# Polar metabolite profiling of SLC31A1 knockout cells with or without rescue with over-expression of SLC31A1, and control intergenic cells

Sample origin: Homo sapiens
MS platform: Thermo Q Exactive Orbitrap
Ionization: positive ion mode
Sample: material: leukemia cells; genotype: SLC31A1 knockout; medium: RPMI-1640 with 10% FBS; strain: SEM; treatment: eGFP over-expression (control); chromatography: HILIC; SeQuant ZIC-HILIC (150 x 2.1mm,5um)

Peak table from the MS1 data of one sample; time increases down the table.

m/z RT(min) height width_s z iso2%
275.087 8.58 1.1e6 14 - -
228.098 8.58 9.7e5 24 - -
287.068 8.58 9.5e5 6 - -
297.098 8.58 9.4e5 11 - -
332.075 8.58 9.4e5 11 - -
147.076 8.58 9.0e5 19 - -
256.093 8.58 8.6e5 27 - -
203.057 8.58 8.6e5 19 - -
786.601 8.58 7.9e5 22 - -
245.113 8.58 7.7e5 24 - -
165.027 8.58 6.9e5 8 - -
328.104 8.58 6.6e5 13 - -
216.087 8.58 6.6e5 11 - -
183.098 8.58 6.3e5 16 - -
115.075 8.58 5.2e5 17 - -
260.197 8.58 4.7e5 19 - -
325.032 8.58 4.6e5 16 - -
330.130 8.58 4.4e5 13 - -
288.119 8.58 4.3e5 16 - -
346.124 8.58 3.2e5 16 - -
703.575 8.58 3.2e5 14 - -
327.109 8.58 3.2e5 8 - -
234.097 8.58 3.1e5 27 - -
392.288 8.58 2.8e5 29 - -
302.098 8.58 2.7e5 13 - -
181.061 8.58 2.7e5 13 - -
354.039 8.60 2.6e6 8 1 -
190.071 8.60 2.5e6 17 1 -
235.092 8.60 2.5e6 13 - -
201.087 8.60 2.3e6 16 1 -
130.050 8.60 2.3e6 17 - -
405.107 8.60 2.2e6 14 1 -
175.071 8.60 2.2e6 24 - -
245.077 8.60 2.0e6 14 - -
234.077 8.60 1.9e6 13 - -
401.214 8.60 1.8e6 14 1 -
205.118 8.60 1.7e6 10 - -
146.081 8.60 1.7e6 13 - -
246.108 8.60 1.6e6 10 - -
187.108 8.60 1.5e6 10 - -
134.081 8.60 1.5e6 13 - -
216.098 8.60 1.5e6 11 - -
198.087 8.60 1.4e6 11 - -
563.112 8.60 1.3e6 8 - -
127.050 8.60 1.3e6 19 - -
247.092 8.60 1.3e6 22 - -
322.107 8.60 1.3e6 10 - -
207.097 8.60 1.2e6 19 - -
167.081 8.60 1.2e6 32 - -
326.089 8.60 1.1e6 13 - -
261.072 8.60 1.1e6 13 - -
153.029 8.60 1.1e6 8 - -
194.102 8.60 1.1e6 16 - -
232.081 8.60 1.1e6 17 - -
158.165 8.60 1.0e6 70 - -
183.076 8.60 1.0e6 17 - -
194.118 8.60 9.9e5 83 - -
332.147 8.60 8.7e5 21 - -
174.076 8.60 7.5e5 17 - -
286.103 8.60 7.1e5 17 - -
272.088 8.60 6.9e5 13 - -
250.051 8.60 6.5e5 11 - -
236.113 8.60 6.5e5 10 - -
227.066 8.60 5.5e5 38 - -
144.065 8.60 5.5e5 78 - -
250.092 8.60 5.3e5 16 - -
137.071 8.60 5.0e5 33 - -
257.077 8.60 4.9e5 14 - -
363.121 8.60 4.8e5 8 - -
143.053 8.60 4.8e5 6 - -
214.083 8.60 4.7e5 57 - -
373.208 8.60 4.7e5 14 - -
291.119 8.60 4.6e5 56 - -
331.044 8.60 4.6e5 11 - -
89.107 8.60 4.2e5 17 - -
207.047 8.60 4.0e5 22 - -
274.103 8.60 3.9e5 13 - -
430.230 8.60 3.8e5 10 - -
244.191 8.60 3.8e5 72 - -
126.055 8.60 3.8e5 29 - -
186.040 8.60 3.7e5 16 - -
141.139 8.60 3.7e5 53 - -
325.093 8.60 3.6e5 10 - -
265.103 8.60 3.4e5 13 - -
313.176 8.60 3.4e5 17 - -
243.061 8.60 3.3e5 19 - -
208.072 8.60 3.3e5 16 - -
366.976 8.60 3.3e5 16 - -
325.008 8.60 3.2e5 14 - -
214.119 8.60 3.2e5 75 - -
384.150 8.60 3.2e5 29 - -
96.081 8.60 3.2e5 24 - -
230.066 8.60 3.1e5 27 - -
202.082 8.60 3.1e5 21 - -
277.103 8.60 3.1e5 16 - -
72.044 8.60 3.0e5 33 - -
264.071 8.60 3.0e5 16 - -
305.098 8.60 2.9e5 19 - -
260.124 8.60 2.9e5 37 - -
231.061 8.60 2.7e5 19 - -
260.076 8.60 2.7e5 16 - -
276.196 8.60 2.6e5 6 - -
170.165 8.60 2.4e5 37 - -
213.050 8.60 2.4e5 30 - -
289.103 8.60 2.3e5 14 - -
228.196 8.63 2.9e6 75 1 -
191.102 8.63 1.7e6 14 - -
238.092 8.63 1.7e6 19 - -
231.097 8.63 1.6e6 19 - -
375.199 8.63 1.1e6 21 - -
402.068 8.63 9.5e5 8 - -
263.087 8.63 8.3e5 14 - -
226.180 8.63 8.3e5 75 - -
230.113 8.63 7.3e5 14 - -
213.087 8.63 7.2e5 32 - -
263.000 8.63 6.2e5 6 - -
244.092 8.63 6.0e5 14 - -
193.082 8.63 5.8e5 16 - -
401.071 8.63 5.4e5 10 - -
201.051 8.63 5.1e5 11 - -
109.101 8.63 5.1e5 105 - -
149.023 8.63 4.9e5 111 - -
266.087 8.63 4.0e5 14 - -
127.087 8.63 3.8e5 24 - -
342.120 8.63 3.8e5 10 - -
440.943 8.63 3.7e5 25 - -
317.182 8.63 3.7e5 13 - -
260.171 8.63 3.1e5 11 - -
190.119 8.63 2.9e5 24 - -
166.071 8.63 2.8e5 29 - -
170.045 8.63 2.5e5 22 - -
258.059 8.63 2.4e5 14 - -
151.086 8.63 2.4e5 14 - -
173.128 8.63 2.4e5 72 - -
219.134 8.63 2.2e5 11 - -
258.045 8.66 3.0e6 8 - -
172.133 8.66 1.9e6 139 - -
336.022 8.66 1.8e6 10 - -
324.028 8.66 1.8e6 13 - -
236.076 8.66 1.5e6 21 - -
118.050 8.66 1.3e6 25 - -
314.085 8.66 9.2e5 11 - -
142.061 8.66 8.6e5 13 - -
154.061 8.66 8.5e5 14 - -
220.081 8.66 8.2e5 32 - -
257.048 8.66 7.9e5 6 - -
246.061 8.66 7.3e5 10 - -
218.066 8.66 5.8e5 19 - -
323.071 8.66 4.6e5 10 - -
176.055 8.66 4.6e5 14 - -
445.978 8.66 3.9e5 22 - -
200.055 8.66 3.9e5 22 - -
172.024 8.66 3.8e5 8 - -
360.140 8.66 3.7e5 19 - -
236.014 8.66 3.6e5 11 - -
224.076 8.66 2.7e5 10 - -
138.055 8.66 2.6e5 29 - -
338.342 8.68 1.7e6 21 1 -
156.029 8.68 5.4e5 21 - -
168.032 8.68 5.3e5 11 - -
202.071 8.68 5.2e5 16 - -
146.045 8.68 4.8e5 13 - -
248.076 8.68 3.5e5 22 - -
186.051 8.68 3.2e5 14 - -
212.085 8.68 3.0e5 10 - -
163.071 8.68 3.0e5 17 - -
212.106 8.68 2.6e5 6 - -
100.039 8.68 2.6e5 16 - -
190.034 8.68 2.5e5 13 - -
124.050 8.68 2.5e5 8 - -
234.061 8.68 2.3e5 6 - -
184.144 8.71 4.7e5 11 - -
191.066 8.71 4.5e5 22 - -
80.948 8.71 4.1e5 19 - -
140.034 8.71 3.2e5 13 - -
160.108 8.71 2.8e5 11 - -
208.045 8.71 2.7e5 8 - -
136.076 8.71 2.6e5 13 - -
159.040 8.74 6.2e5 10 - -
237.072 8.74 2.9e5 8 - -
278.087 8.74 2.7e5 19 - -
380.048 8.74 2.6e5 6 - -
174.040 8.74 2.6e5 11 - -
302.071 8.76 1.1e6 14 - -
164.084 8.76 6.7e5 10 - -
301.074 8.76 3.0e5 11 - -
336.053 8.79 2.4e6 19 - -
161.056 8.79 2.0e6 16 - -
393.050 8.79 1.7e6 16 - -
391.053 8.79 1.5e6 17 - -
707.076 8.79 9.0e5 16 - -
164.055 8.79 6.4e5 19 - -
181.037 8.79 5.8e5 17 - -
505.048 8.79 3.8e5 14 - -
84.064 8.79 2.6e5 76 - -
112.039 8.79 2.4e5 80 - -
306.082 8.79 2.4e5 10 - -
442.059 8.81 1.5e6 14 - -
283.050 8.81 1.4e6 16 - -
503.051 8.81 1.1e6 14 - -
84.044 8.81 6.3e5 21 - -
387.084 8.81 4.8e5 14 - -
260.088 8.81 4.3e5 14 - -
447.051 8.81 4.2e5 10 - -
448.051 8.84 3.0e6 17 - -
501.054 8.84 2.8e6 13 - -
497.060 8.84 2.6e6 13 - -
285.047 8.84 2.3e6 17 - -
179.040 8.84 2.0e6 16 - -
342.044 8.84 1.9e6 17 - -
177.043 8.84 1.6e6 17 - -
495.063 8.84 1.1e6 11 - -
552.060 8.84 9.3e5 8 - -
395.047 8.84 8.1e5 16 - -
658.065 8.84 6.4e5 5 - -
721.055 8.84 5.6e5 16 - -
316.057 8.84 5.4e5 8 - -
605.063 8.84 4.7e5 13 - -
554.057 8.84 4.6e5 8 - -
328.114 8.84 4.4e5 17 - -
452.045 8.84 3.7e5 11 - -
79.228 8.84 3.0e5 11 - -
656.070 8.84 2.8e5 6 - -
79.006 8.84 2.8e5 11 - -
78.067 8.87 3.0e6 10 - -
439.065 8.87 1.6e6 11 - -
287.044 8.87 1.6e6 19 - -
132.058 8.87 1.5e6 11 - -
450.048 8.87 1.4e6 10 - -
422.050 8.87 1.3e6 10 - -
124.072 8.87 8.0e5 11 - -
332.095 8.87 7.7e5 11 - -
164.029 8.87 7.0e5 8 - -
176.072 8.87 6.9e5 6 - -
344.041 8.87 5.8e5 14 - -
203.223 8.87 3.6e5 14 - -
71.073 8.87 3.3e5 8 - -
132.061 8.89 2.9e6 16 - -
132.070 8.89 2.9e6 14 - -
283.110 8.89 2.3e6 14 - -
194.066 8.89 1.9e6 24 - -
414.065 8.89 1.4e6 10 - -
305.085 8.89 1.2e6 6 - -
388.080 8.89 1.1e6 14 - -
165.095 8.89 8.5e5 11 - -
518.038 8.89 8.1e5 11 - -
197.056 8.89 7.0e5 30 - -
131.082 8.89 5.6e5 24 - -
101.017 8.89 3.8e5 30 - -
213.094 8.89 3.6e5 17 - -
91.735 8.89 2.5e5 14 - -
164.091 8.92 3.1e6 11 - -
262.103 8.92 2.7e6 8 2 -
111.092 8.92 2.6e6 72 - -
102.128 8.92 2.1e6 62 - -
129.139 8.92 2.1e6 8 - -
397.154 8.92 1.9e6 6 - -
157.074 8.92 1.8e6 10 - -
371.042 8.92 1.7e6 25 - -
446.159 8.92 1.7e6 8 - -
296.065 8.92 1.2e6 10 - -
112.112 8.92 1.1e6 10 - -
145.133 8.92 1.1e6 8 - -
377.050 8.92 1.0e6 11 - -
344.073 8.92 1.0e6 13 - -
288.055 8.92 1.0e6 8 - -
184.108 8.92 8.6e5 43 - -
196.064 8.92 8.0e5 11 - -
676.063 8.92 7.1e5 13 - -
358.072 8.92 6.9e5 25 - -
258.055 8.92 6.6e5 13 - -
98.984 8.92 5.8e5 14 - -
167.092 8.92 5.6e5 14 - -
102.071 8.92 5.3e5 16 - -
270.110 8.92 4.7e5 14 - -
155.106 8.92 4.7e5 8 - -
117.139 8.92 3.9e5 16 - -
173.128 8.92 3.9e5 17 - -
536.118 8.95 1.9e6 10 - -
405.209 8.95 1.6e6 17 - -
431.147 8.95 1.2e6 5 - -
159.076 8.95 1.0e6 11 - -
100.112 8.95 9.2e5 32 - -
186.160 8.95 7.3e5 11 - -
318.077 8.95 7.3e5 10 - -
247.973 8.95 7.2e5 13 - -
117.082 8.95 5.9e5 13 - -
278.124 8.95 5.7e5 22 - -
343.164 8.95 5.1e5 10 - -
201.050 8.95 4.8e5 11 - -
240.099 8.95 4.6e5 14 - -
230.096 8.95 3.6e5 17 - -
115.050 8.95 3.6e5 22 - -
666.132 8.97 2.6e6 13 1 -
135.095 8.97 2.3e6 11 - -
104.111 8.97 2.0e6 13 - -
132.080 8.97 1.8e6 13 - -
104.110 8.97 1.4e6 17 - -
389.179 8.97 1.2e6 6 - -
515.213 8.97 1.0e6 6 - -
258.155 8.97 9.0e5 11 - -
256.093 8.97 7.8e5 16 - -
104.135 8.97 7.1e5 13 - -
278.141 8.97 5.4e5 10 - -
258.063 8.97 4.9e5 14 - -
238.082 8.97 3.7e5 14 - -
170.165 8.97 3.5e5 54 - -
80.049 8.97 3.5e5 35 - -
105.104 9.00 1.2e6 13 - -
182.033 9.00 4.8e5 16 - -
87.092 9.03 1.5e6 25 - -
304.114 9.03 5.7e5 10 - -
104.079 9.03 4.7e5 11 - -
211.019 9.05 7.0e5 8 - -
104.113 9.05 6.8e5 10 - -
104.078 9.05 5.3e5 19 - -
172.072 9.05 2.8e5 13 - -
211.071 9.05 2.8e5 13 - -
184.181 9.05 2.7e5 14 - -
200.055 9.05 2.7e5 10 - -
104.103 9.08 1.6e6 8 - -
217.129 9.08 6.1e5 17 - -
182.084 9.08 6.1e5 16 - -
333.065 9.08 5.6e5 30 - -
309.129 9.08 5.5e5 11 - -
169.133 9.08 2.7e5 43 - -
108.056 9.11 9.5e5 14 - -
116.063 9.11 9.1e5 25 - -
218.113 9.11 7.6e5 21 - -
119.045 9.11 4.9e5 16 - -
162.076 9.11 4.7e5 13 - -
242.113 9.11 3.3e5 16 - -
115.075 9.11 3.1e5 14 - -
241.154 9.11 2.9e5 40 - -
316.060 9.11 2.7e5 14 - -
245.113 9.11 2.6e5 11 - -
226.083 9.11 2.4e5 10 - -
137.071 9.11 2.3e5 11 - -
155.045 9.13 2.8e6 16 - -
188.103 9.13 1.6e6 11 - -
266.115 9.13 1.5e6 33 - -
141.999 9.13 1.3e6 14 - -
202.180 9.13 5.7e5 21 - -
270.054 9.13 4.4e5 30 - -
193.097 9.13 4.2e5 21 - -
96.081 9.13 3.9e5 11 - -
284.197 9.13 3.8e5 16 - -
357.064 9.13 3.6e5 16 - -
123.989 9.13 3.5e5 19 - -
128.107 9.13 3.5e5 43 - -
194.052 9.13 3.4e5 21 - -
216.098 9.13 3.3e5 21 - -
183.076 9.13 3.3e5 38 - -
237.108 9.13 3.1e5 10 - -
185.963 9.13 2.7e5 10 - -
230.113 9.13 2.5e5 30 - -
222.097 9.13 2.4e5 10 - -
224.076 9.13 2.4e5 13 - -
354.039 9.13 2.3e5 8 - -
345.077 9.16 9.3e5 16 - -
329.145 9.16 8.3e5 16 - -
377.203 9.16 7.9e5 13 - -
213.087 9.16 4.3e5 14 - -
286.151 9.16 3.8e5 16 - -
502.137 9.16 2.8e5 13 - -
140.126 9.16 2.8e5 13 - -
192.039 9.18 7.3e5 11 - -
267.108 9.18 5.5e5 33 - -
361.051 9.18 3.2e5 13 - -
72.081 9.21 2.3e6 45 - -
339.108 9.21 1.6e6 10 - -
197.092 9.21 8.3e5 24 - -
517.121 9.21 8.1e5 10 - -
370.052 9.21 5.8e5 11 - -
374.131 9.21 5.0e5 13 - -
157.097 9.21 4.8e5 19 - -
214.119 9.21 4.7e5 21 - -
130.041 9.21 4.5e5 5 - -
246.181 9.21 3.9e5 30 - -
113.071 9.21 3.7e5 48 - -
189.123 9.21 3.6e5 30 - -
559.158 9.21 3.6e5 10 - -
171.055 9.21 3.5e5 10 - -
155.107 9.21 3.5e5 40 - -
241.082 9.21 3.4e5 14 - -
128.082 9.21 2.9e5 14 - -
212.164 9.21 2.9e5 16 - -
326.012 9.21 2.8e5 10 - -
325.127 9.21 2.5e5 10 - -
98.096 9.21 2.4e5 41 - -
229.118 9.24 1.4e6 14 - -
426.048 9.24 1.0e6 13 - -
144.048 9.24 9.1e5 40 - -
316.127 9.24 6.6e5 11 - -
147.065 9.24 5.9e5 14 - -
112.039 9.24 4.6e5 19 - -
191.040 9.24 4.2e5 6 - -
170.050 9.24 4.1e5 8 - -
244.191 9.24 2.7e5 38 - -
97.076 9.24 2.6e5 22 - -
